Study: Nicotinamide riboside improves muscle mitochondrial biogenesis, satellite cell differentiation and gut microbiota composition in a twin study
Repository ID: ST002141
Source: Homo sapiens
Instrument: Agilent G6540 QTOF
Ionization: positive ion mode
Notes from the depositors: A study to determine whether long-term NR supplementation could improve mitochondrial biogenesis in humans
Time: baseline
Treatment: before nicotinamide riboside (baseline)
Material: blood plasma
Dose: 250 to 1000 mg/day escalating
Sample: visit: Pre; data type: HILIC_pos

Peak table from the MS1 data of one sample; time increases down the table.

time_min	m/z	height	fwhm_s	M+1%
5.33	457.159	5.8e2	7	-
5.33	155.083	4.7e2	7	-
5.33	267.178	3.7e2	4	-
5.34	119.050	1.3e3	2	-
5.34	79.989	7.8e2	16	-
5.34	599.237	7.5e2	12	-
5.34	572.233	4.8e2	5	-
5.34	378.332	4.8e2	9	-
5.34	541.448	4.7e2	5	-
5.34	237.233	4.6e2	20	-
5.34	472.171	4.4e2	20	-
5.34	319.225	3.8e2	3	-
5.35	225.132	8.0e2	9	-
5.35	266.222	7.5e2	7	-
5.35	446.134	5.3e2	4	-
5.36	381.340	5.4e2	6	-
5.36	363.308	4.5e2	16	-
5.36	679.507	4.2e2	15	-
5.36	358.307	3.6e2	7	-
5.37	497.425	4.7e2	14	-
5.38	386.124	9.2e2	12	-
5.38	367.142	8.9e2	11	-
5.38	288.088	6.5e2	16	-
5.38	334.139	4.6e2	11	-
5.38	114.065	3.9e2	4	-
5.39	140.068	1.5e3	13	-
5.39	105.042	1.3e3	18	-
5.39	224.095	5.0e2	7	-
5.39	388.353	4.9e2	13	-
5.40	143.081	1.1e3	2	-
5.40	362.330	5.2e2	7	-
5.40	141.067	5.0e2	10	-
5.41	144.102	1.9e3	4	-
5.41	376.301	8.1e2	12	-
5.41	209.137	5.7e2	10	-
5.41	407.074	4.2e2	15	-
5.41	65.019	4.2e2	6	-
5.41	503.202	3.8e2	6	-
5.41	139.051	3.7e2	7	-
5.42	237.169	7.0e2	15	-
5.42	199.102	6.8e2	6	-
5.42	234.221	4.9e2	6	-
5.43	377.325	7.6e2	27	-
5.43	390.106	6.5e2	9	-
5.43	145.049	5.5e2	10	-
5.44	241.129	1.3e3	4	-
5.44	124.041	4.7e2	3	-
5.44	336.314	4.3e2	6	-
5.44	569.380	4.3e2	19	-
5.44	391.340	4.0e2	10	-
5.44	242.221	4.0e2	21	-
5.44	312.322	3.6e2	5	-
5.45	199.129	7.5e2	18	-
5.45	256.176	5.5e2	12	-
5.45	265.022	4.9e2	10	-
5.45	865.501	3.7e2	8	-
5.46	80.948	1.9e3	15	-
5.46	222.114	9.8e2	14	-
5.46	322.286	5.9e2	36	-
5.46	212.173	5.2e2	10	-
5.46	105.073	4.8e2	18	-
5.46	163.060	4.4e2	13	-
5.46	289.072	3.9e2	7	-
5.46	244.078	3.7e2	12	-
5.46	196.146	3.6e2	7	-
5.47	251.184	8.3e2	10	-
5.47	387.124	4.0e2	9	-
5.47	152.071	4.0e2	6	-
5.47	109.076	3.8e2	2	-
5.47	528.200	3.8e2	4	-
5.48	501.198	1.4e3	20	-
5.48	244.191	5.0e2	9	-
5.49	221.026	1.6e3	13	-
5.49	195.076	1.6e3	4	-
5.49	145.098	1.1e3	9	-
5.49	358.309	5.0e2	5	-
5.49	183.114	4.0e2	6	-
5.50	145.096	1.1e3	7	-
5.50	145.984	5.6e2	45	-
5.50	412.087	4.0e2	12	-
5.51	413.085	1.4e3	10	-
5.51	266.173	1.1e3	18	-
5.51	502.203	5.6e2	11	-
5.51	134.967	3.8e2	5	-
5.52	180.087	1.8e3	13	-
5.52	171.185	5.0e2	12	-
5.52	334.138	4.4e2	6	-
5.52	202.069	4.3e2	9	-
5.52	156.948	4.2e2	26	-
5.53	161.091	9.2e2	4	-
5.53	378.328	5.8e2	7	-
5.53	394.166	5.6e2	7	-
5.53	138.059	4.9e2	12	-
5.53	572.235	4.3e2	5	-
5.53	189.087	3.9e2	4	-
5.53	59.060	3.9e2	12	-
5.53	123.055	3.8e2	15	-
5.54	223.154	7.3e2	10	-
5.54	571.461	6.8e2	41	-
5.54	155.082	6.0e2	29	-
5.54	336.314	5.2e2	6	-
5.54	145.076	4.9e2	10	-
5.54	587.550	4.3e2	12	-
5.55	330.098	7.1e2	19	-
5.55	193.143	5.8e2	10	-
5.55	686.438	5.8e2	21	-
5.56	231.084	6.7e2	6	-
5.57	143.082	1.9e3	3	-
5.57	173.129	7.9e2	5	-
5.57	541.451	3.9e2	10	-
5.57	644.498	3.8e2	13	-
5.58	237.974	4.9e2	3	-
5.58	474.189	3.7e2	4	-
5.59	295.001	1.9e3	3	-
5.59	441.998	1.6e3	3	-
5.59	567.013	1.3e3	2	-
5.59	463.979	9.9e2	3	-
5.59	588.994	9.2e2	2	-
5.59	185.959	5.8e2	4	-
5.59	122.057	5.4e2	4	-
5.60	156.113	4.7e2	4	-
5.61	168.123	1.1e3	53	-
5.61	193.141	6.0e2	6	-
5.61	383.392	5.2e2	4	-
5.61	392.289	4.6e2	4	-
5.61	139.050	4.3e2	14	-
5.62	382.379	1.1e3	12	-
5.62	185.164	4.5e2	3	-
5.64	230.095	1.2e3	3	-
5.65	80.948	6.1e2	7	-
5.66	199.129	1.9e3	6	-
5.66	362.927	1.3e3	2	-
5.66	173.079	1.2e3	6	-
5.66	430.913	1.1e3	2	-
5.66	163.115	6.3e2	7	-
5.66	156.041	4.5e2	4	-
5.67	158.964	1.8e3	5	-
5.67	294.939	1.7e3	3	-
5.67	144.063	1.3e3	3	-
5.67	360.322	1.0e3	2	-
5.67	250.179	9.1e2	5	-
5.67	105.042	8.8e2	4	-
5.67	217.105	6.7e2	6	-
5.67	295.210	5.3e2	15	-
5.67	125.031	4.6e2	3	-
5.68	216.924	7.1e2	4	-
5.68	227.175	7.1e2	13	-
5.68	497.427	6.7e2	5	-
5.68	209.136	5.5e2	9	-
5.68	469.392	5.1e2	20	-
5.68	165.111	4.8e2	21	-
5.68	133.982	4.5e2	4	-
5.68	195.185	4.1e2	7	-
5.69	90.055	1.2e3	2	-
5.69	316.322	7.0e2	7	-
5.69	227.169	6.0e2	5	-
5.69	336.309	6.0e2	4	-
5.69	212.173	5.4e2	12	-
5.69	317.054	4.7e2	6	-
5.69	425.366	4.1e2	16	-
5.70	203.104	8.7e2	5	-
5.70	111.091	4.6e2	16	-
5.70	152.117	3.9e2	6	-
5.71	231.145	1.7e3	2	-
5.71	784.528	9.4e2	6	50
5.71	208.134	6.9e2	7	-
5.71	197.127	5.3e2	7	-
5.71	339.038	5.2e2	12	-
5.71	244.191	4.5e2	10	-
5.71	282.278	4.3e2	7	-
5.71	57.033	4.3e2	12	-
5.71	351.331	4.2e2	4	-
5.71	131.081	3.7e2	4	-
5.72	239.149	8.7e2	12	-
5.72	513.419	5.6e2	26	-
5.72	231.084	4.8e2	7	-
5.73	266.223	4.9e2	23	-
5.74	157.170	1.5e3	27	-
5.74	350.326	1.3e3	99	-
5.74	300.206	5.1e2	6	-
5.74	644.491	4.9e2	20	-
5.74	538.539	4.2e2	21	-
5.74	262.255	4.0e2	4	-
5.75	56.049	1.1e3	12	-
5.75	377.326	7.3e2	13	-
5.75	333.300	5.4e2	10	-
5.75	615.486	4.6e2	26	-
5.75	112.039	4.4e2	10	-
5.75	381.341	4.0e2	29	-
5.76	169.096	4.4e2	8	-
5.76	171.150	3.6e2	7	-
5.77	114.066	6.6e2	5	-
5.77	363.312	6.0e2	11	-
5.78	136.048	1.3e3	3	-
5.78	176.041	9.2e2	2	-
5.78	243.287	7.3e2	7	-
5.78	272.235	4.4e2	6	-
5.78	226.179	4.4e2	7	-
5.79	134.966	4.9e2	12	-
5.79	167.153	3.8e2	4	-
5.80	103.050	3.8e2	8	-
5.81	600.467	7.3e2	9	-
5.81	325.201	4.6e2	7	-
5.81	409.372	4.3e2	15	-
5.81	378.325	4.0e2	13	-
5.81	679.516	3.6e2	5	-
5.82	259.091	4.1e2	4	-
5.83	570.457	1.4e3	60	-
5.83	180.087	1.4e3	5	-
5.83	565.567	6.1e2	6	-
5.83	753.503	4.1e2	2	-
5.83	182.984	3.7e2	4	-
5.83	197.129	3.6e2	7	-
5.84	427.390	1.0e3	2	-
5.84	227.175	8.1e2	39	-
5.84	114.055	6.2e2	10	-
5.84	283.143	6.2e2	3	-
5.84	276.194	4.7e2	17	-
5.85	537.535	8.1e2	37	-
5.85	86.060	6.7e2	2	-
5.85	138.058	6.2e2	6	-
5.85	134.019	5.2e2	3	-
5.85	428.385	4.8e2	14	-
5.87	212.146	1.0e3	15	-
5.87	189.087	7.9e2	12	-
5.87	453.397	4.2e2	15	-
5.87	162.076	3.7e2	5	-
5.88	136.111	6.3e2	13	-
5.88	513.414	5.0e2	5	-
5.88	105.042	4.0e2	8	-
5.88	414.268	3.7e2	4	-
5.89	198.086	1.0e3	5	-
5.89	195.184	6.1e2	7	-
5.89	111.055	5.8e2	5	-
5.89	317.059	5.3e2	12	-
5.89	142.099	4.7e2	4	-
5.90	295.210	5.0e2	5	-
5.91	173.029	1.1e3	2	-
5.91	364.340	1.1e3	13	26
5.91	140.043	9.8e2	2	-
5.91	167.013	4.7e2	6	-
5.91	188.104	4.1e2	4	-
5.91	557.446	4.1e2	9	-
5.92	101.035	8.6e2	2	-
5.92	572.235	3.8e2	16	-
5.92	146.081	3.6e2	12	-
5.93	289.291	5.2e2	9	-
5.94	413.269	6.3e2	3	-
5.94	311.314	5.5e2	32	-
5.95	261.145	9.9e2	2	-
5.95	150.113	8.2e2	10	-
5.95	436.340	6.6e2	14	-
5.95	330.237	4.6e2	4	-
5.96	199.128	8.1e2	9	-
5.96	483.411	6.1e2	6	-
5.96	148.096	4.8e2	15	-
5.97	377.327	6.4e2	5	-
5.97	226.180	6.3e2	9	-
5.97	378.323	5.7e2	5	-
5.98	171.077	1.9e3	13	-
5.98	226.159	8.2e2	22	-
5.98	147.076	7.6e2	5	-
5.98	227.153	4.3e2	4	-
5.98	57.033	3.7e2	4	-
5.99	164.029	1.9e3	3	-
5.99	239.150	8.3e2	6	-
5.99	312.326	7.7e2	12	-
5.99	416.149	6.4e2	8	-
5.99	336.316	5.5e2	19	-
5.99	295.216	5.1e2	6	-
5.99	351.331	4.8e2	16	-
5.99	782.512	4.7e2	2	-
5.99	210.160	4.5e2	13	-
5.99	145.097	4.0e2	6	-
5.99	497.420	3.6e2	3	-
6.00	198.160	1.3e3	8	-
6.00	428.337	6.3e2	18	-
6.00	176.104	6.3e2	3	-
6.00	216.970	5.0e2	4	-
6.00	142.947	4.2e2	21	-
6.00	322.284	3.7e2	9	-
6.01	644.494	4.9e2	23	-
6.01	171.148	4.7e2	4	-
6.01	209.137	4.6e2	9	-
6.01	282.281	4.1e2	4	-
6.01	513.415	4.0e2	4	-
6.02	197.089	1.4e3	3	-
6.03	308.294	1.2e3	22	-
6.03	187.107	7.7e2	2	-
6.03	244.190	5.1e2	6	-
6.03	229.199	4.7e2	16	-
6.03	80.947	4.3e2	9	-
6.03	250.178	3.8e2	9	-
6.04	439.382	8.9e2	108	-
6.04	203.114	8.5e2	9	-
6.04	392.287	7.6e2	15	-
6.04	272.235	6.4e2	8	-
6.04	111.092	5.5e2	10	-
6.04	316.321	4.9e2	17	-
6.04	165.111	3.6e2	8	-
6.05	284.295	1.4e3	39	-
6.05	663.454	1.3e3	31	42
6.05	276.197	6.7e2	19	-
6.05	251.184	5.5e2	15	-
6.05	285.298	5.2e2	15	-
6.06	184.072	8.2e2	11	-
6.07	141.066	6.0e2	16	-
6.07	223.987	4.2e2	5	-
6.08	212.148	6.0e2	6	-
6.08	237.233	5.3e2	10	-
6.09	395.357	7.3e2	11	-
6.09	243.207	4.0e2	2	-
6.09	295.213	3.9e2	7	-
6.10	707.490	5.5e2	39	-
6.10	142.096	4.8e2	16	-
6.11	180.086	9.3e2	4	-
6.11	312.325	6.6e2	6	-
6.11	251.186	5.0e2	6	-
6.11	317.052	4.9e2	4	-
6.11	358.367	4.0e2	4	-
6.11	541.451	3.7e2	3	-
6.12	203.063	6.4e2	10	-
6.12	425.367	4.4e2	26	-
6.12	111.055	4.4e2	10	-
6.12	152.118	4.1e2	14	-
6.13	367.150	1.2e3	3	-
6.13	413.265	5.1e2	21	-
6.13	197.128	4.7e2	9	-
6.13	174.125	4.3e2	11	-
6.14	162.112	7.4e2	21	-
6.14	272.233	5.8e2	13	-
6.14	125.986	5.2e2	5	-
6.14	103.050	4.4e2	18	-
6.14	363.310	4.2e2	12	-
6.14	288.228	3.7e2	7	-
6.15	145.984	5.1e2	16	-
6.15	167.013	4.8e2	11	-
6.15	282.282	4.3e2	5	-
6.15	182.962	3.9e2	14	-
6.16	132.102	1.4e3	20	-
6.16	145.096	4.8e2	3	-
6.16	90.935	4.8e2	45	-
6.17	152.037	1.1e3	3	-
6.17	276.195	6.2e2	12	-
6.17	225.131	5.7e2	4	-
6.17	708.504	5.1e2	35	-
6.17	223.216	5.0e2	20	-
6.17	242.222	4.6e2	21	-
6.17	250.176	4.1e2	10	-
6.17	156.113	4.0e2	9	-
6.17	378.325	3.7e2	7	-
6.18	193.143	1.0e3	7	-
6.18	384.348	8.1e2	15	-
6.18	139.051	5.2e2	10	-
6.20	182.986	4.5e2	12	-
6.20	497.424	4.1e2	16	-
6.20	155.116	3.6e2	5	-
6.21	251.183	5.8e2	7	-
6.21	210.161	4.3e2	8	-
6.22	383.398	1.2e3	15	-
6.22	199.131	7.6e2	12	-
6.23	208.135	6.5e2	9	-
6.23	378.329	5.3e2	3	-
6.23	123.055	4.4e2	23	-
6.23	340.347	4.1e2	6	-
6.24	180.087	8.7e2	10	-
6.24	223.990	5.6e2	9	-
6.24	225.133	4.3e2	7	-
6.24	358.092	4.2e2	4	-
6.25	664.456	8.6e2	4	-
6.25	115.086	4.4e2	7	-
6.25	538.539	4.0e2	16	-
6.25	312.322	3.8e2	8	-
6.26	162.075	9.7e2	4	-
6.26	212.145	7.9e2	12	-
6.26	317.057	6.7e2	9	-
6.26	377.322	6.5e2	6	-
6.26	322.285	5.5e2	26	-
6.26	469.393	4.0e2	17	-
6.26	223.150	3.9e2	4	-
6.27	377.326	5.9e2	18	-
6.27	364.338	5.7e2	4	-
6.27	453.399	5.0e2	10	-
6.27	162.126	4.2e2	7	-
6.27	181.134	3.6e2	7	-
6.28	195.185	5.5e2	29	-
6.28	227.157	4.7e2	4	-
6.28	141.067	4.4e2	11	-
6.28	92.933	3.9e2	6	-
6.29	359.092	1.2e3	4	-
6.29	333.296	5.4e2	6	-
6.30	510.112	1.4e3	2	-
6.30	288.290	1.4e3	76	-
6.30	369.047	1.1e3	4	-
6.30	643.271	5.9e2	2	-
6.30	132.076	5.0e2	7	-
6.30	266.223	4.7e2	3	-
6.30	609.194	4.5e2	2	-
6.30	129.139	4.4e2	4	-
6.30	527.142	4.3e2	3	-
